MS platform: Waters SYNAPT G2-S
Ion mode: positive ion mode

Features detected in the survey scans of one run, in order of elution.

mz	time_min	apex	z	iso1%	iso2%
151.112	3.60	7.7e2	-	-	-
301.164	3.60	7.5e2	-	-	-
223.095	3.60	6.9e2	-	-	-
137.097	3.60	6.4e2	-	-	-
125.097	3.60	5.1e2	-	-	-
247.095	3.60	5.0e2	-	-	-
245.083	3.60	4.3e2	-	-	-
308.147	3.62	2.6e3	-	-	-
341.219	3.62	1.4e3	-	-	-
179.107	3.62	1.3e3	-	-	-
254.140	3.62	1.1e3	-	-	-
268.155	3.62	1.0e3	-	-	-
272.150	3.62	6.6e2	-	-	-
461.108	3.63	2.9e3	1	24	-
337.161	3.63	8.9e2	-	-	-
268.152	3.63	5.6e2	-	-	-
207.066	3.63	4.6e2	-	-	-
225.149	3.63	4.2e2	-	-	-
372.238	3.65	4.1e3	-	-	-
385.183	3.65	1.1e3	-	-	-
144.993	3.65	6.2e2	-	-	-
428.137	3.65	5.5e2	-	-	-
107.050	3.65	5.4e2	-	-	-
513.138	3.67	1.0e3	-	-	-
398.253	3.67	5.0e2	-	-	-
387.200	3.68	1.2e3	-	-	-
265.142	3.68	9.3e2	-	-	-
214.144	3.68	6.7e2	-	-	-
295.187	3.68	5.2e2	-	-	-
207.102	3.70	1.3e3	-	-	-
328.212	3.70	7.7e2	-	-	-
459.221	3.70	7.4e2	-	-	-
307.116	3.70	6.0e2	-	-	-
416.263	3.70	5.8e2	-	-	-
307.152	3.70	5.0e2	-	-	-
295.189	3.70	4.7e2	-	-	-
345.189	3.70	4.0e2	-	-	-
249.146	3.72	4.2e3	-	-	-
239.139	3.72	3.3e3	-	-	-
134.097	3.72	3.0e3	-	-	-
176.107	3.72	2.1e3	-	-	-
221.128	3.72	1.3e3	-	-	-
173.133	3.72	5.6e2	-	-	-
251.163	3.72	4.9e2	-	-	-
221.118	3.72	4.6e2	-	-	-
308.119	3.74	4.9e3	-	-	-
267.121	3.74	2.5e3	-	-	-
319.106	3.74	2.1e3	-	-	-
148.112	3.74	2.0e3	-	-	-
195.100	3.74	1.7e3	-	-	-
263.140	3.74	1.5e3	-	-	-
297.167	3.74	1.3e3	1	15	-
368.149	3.74	1.1e3	-	-	-
373.242	3.74	6.5e2	-	-	-
121.101	3.74	5.7e2	-	-	-
193.134	3.74	5.4e2	-	-	-
237.110	3.74	4.8e2	-	-	-
206.154	3.75	6.5e3	-	-	-
195.138	3.75	6.5e3	1	12	-
299.055	3.75	6.4e3	-	-	-
253.144	3.75	5.0e3	-	-	-
118.050	3.75	4.8e3	-	-	-
181.086	3.75	4.4e3	-	-	-
217.122	3.75	3.9e3	-	-	-
495.237	3.75	3.4e3	-	-	-
133.102	3.75	3.1e3	-	-	-
193.123	3.75	2.6e3	-	-	-
135.081	3.75	2.5e3	-	-	-
309.110	3.75	2.3e3	-	-	-
323.183	3.75	2.2e3	-	-	-
159.117	3.75	2.2e3	-	-	-
189.128	3.75	2.2e3	-	-	-
224.165	3.75	2.0e3	-	-	-
273.111	3.75	1.9e3	-	-	-
207.138	3.75	1.8e3	-	-	-
107.086	3.75	1.5e3	-	-	-
466.171	3.75	1.4e3	-	-	-
182.082	3.75	1.3e3	-	-	-
151.112	3.75	1.2e3	-	-	-
275.126	3.75	1.1e3	1	23	-
193.086	3.75	8.8e2	-	-	-
147.081	3.75	7.7e2	-	-	-
309.129	3.75	7.1e2	-	-	-
471.126	3.75	7.1e2	-	-	-
163.075	3.75	7.0e2	-	-	-
131.086	3.75	7.0e2	-	-	-
247.169	3.75	6.3e2	-	-	-
118.066	3.75	6.3e2	-	-	-
563.291	3.75	6.3e2	-	-	-
289.116	3.75	6.2e2	-	-	-
175.112	3.75	5.4e2	-	-	-
383.114	3.75	5.2e2	-	-	-
329.065	3.75	5.0e2	-	-	-
213.149	3.75	4.9e2	-	-	-
123.081	3.75	4.8e2	-	-	-
306.135	3.75	4.5e2	-	-	-
161.133	3.75	4.5e2	-	-	-
137.060	3.75	4.4e2	-	-	-
191.107	3.75	4.4e2	-	-	-
113.987	3.75	4.2e2	-	-	-
